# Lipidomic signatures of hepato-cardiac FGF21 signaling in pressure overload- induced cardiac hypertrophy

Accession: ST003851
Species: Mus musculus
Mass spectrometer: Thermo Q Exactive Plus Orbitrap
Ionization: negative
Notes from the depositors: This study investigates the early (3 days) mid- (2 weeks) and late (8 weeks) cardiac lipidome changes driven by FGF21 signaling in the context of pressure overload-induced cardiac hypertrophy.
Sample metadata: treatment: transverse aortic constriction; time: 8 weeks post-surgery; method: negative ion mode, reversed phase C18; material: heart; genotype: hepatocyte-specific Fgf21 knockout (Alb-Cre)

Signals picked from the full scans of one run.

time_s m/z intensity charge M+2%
169 473.221 3.4e6 1 -
169 457.227 3.3e6 1 -
169 532.182 2.9e6 - -
169 533.180 2.8e6 - -
169 529.183 2.6e6 1 60
169 534.182 2.2e6 - -
169 325.185 1.9e6 1 -
169 199.850 1.6e6 - -
169 201.858 1.4e6 1 2
169 150.888 1.1e6 - -
169 381.175 1.0e6 - -
169 243.906 7.8e5 1 -
169 297.153 7.6e5 1 -
169 489.216 6.9e5 1 -
169 198.864 6.7e5 - -
169 397.169 6.4e5 - -
169 216.853 6.2e5 - -
169 240.911 4.2e5 - -
169 274.896 4.1e5 - -
169 152.885 4.1e5 - -
169 723.595 4.1e5 1 -
170 156.894 4.8e5 - -
177 199.850 8.2e5 - -
182 199.850 6.5e5 - -
189 199.850 7.4e5 - -
189 156.894 4.7e5 - -
190 244.897 2.3e6 - -
190 217.878 5.1e5 - -
191 198.903 8.7e5 - -
193 199.850 7.5e5 - -
196 199.850 7.2e5 - -
199 882.551 5.1e5 1 16
201 199.850 7.7e5 - -
203 865.504 4.7e6 1 18
205 199.850 8.3e5 - -
207 407.248 3.7e6 1 7
212 841.503 7.6e5 1 12
215 156.894 5.4e5 - -
216 867.519 7.8e5 1 15
217 243.824 8.4e5 - -
217 240.825 7.3e5 1 63
217 333.857 4.5e5 - -
218 243.899 3.4e6 - -
218 245.895 1.3e6 - -
218 246.824 1.2e6 - -
218 199.850 1.1e6 - -
218 244.823 8.7e5 - -
218 336.856 6.4e5 - -
218 383.190 4.7e5 - -
218 334.856 4.7e5 - -
218 248.826 4.3e5 - -
219 817.504 5.2e6 1 13
219 245.824 4.7e5 - -
220 204.940 4.3e5 - -
229 199.850 7.7e5 - -
231 793.504 4.2e5 1 12
233 156.894 5.9e5 - -
234 188.887 4.7e5 - -
238 769.503 1.7e6 1 11
242 896.546 7.4e5 1 17
245 199.850 8.1e5 - -
248 881.520 4.3e5 1 18
251 199.850 7.8e5 - -
252 872.546 3.5e6 1 17
254 808.493 7.0e5 1 15
256 857.519 7.1e5 1 12
259 819.519 1.1e6 1 17
259 187.888 4.4e5 - -
264 199.850 7.3e5 - -
265 922.562 3.8e6 1 19
266 784.493 7.7e6 1 12
266 844.514 1.1e6 1 16
266 204.940 4.8e5 - -
266 798.530 4.2e5 1 -
268 848.545 2.8e6 1 15
269 199.850 7.7e5 - -
270 719.535 5.0e5 1 10
273 822.530 3.3e6 1 -
273 881.520 1.7e6 1 14
277 769.503 6.4e5 1 12
278 824.546 5.3e6 1 14
280 745.551 2.2e6 1 10
280 834.509 2.0e6 1 14
283 898.562 2.8e6 1 17
284 760.493 1.1e6 1 15
284 771.519 8.7e5 1 11
284 810.509 7.0e5 1 20
284 204.940 4.4e5 - -
286 190.887 6.2e5 - -
287 848.546 6.1e6 1 14
288 924.577 1.0e6 1 17
290 734.478 9.5e5 1 -
291 857.519 4.1e6 1 16
291 798.530 4.1e5 1 19
292 859.588 4.4e5 1 20
294 736.493 5.6e5 1 11
294 158.081 4.6e5 - -
295 159.893 7.4e5 - -
295 793.503 6.9e5 1 13
295 198.941 4.1e5 - -
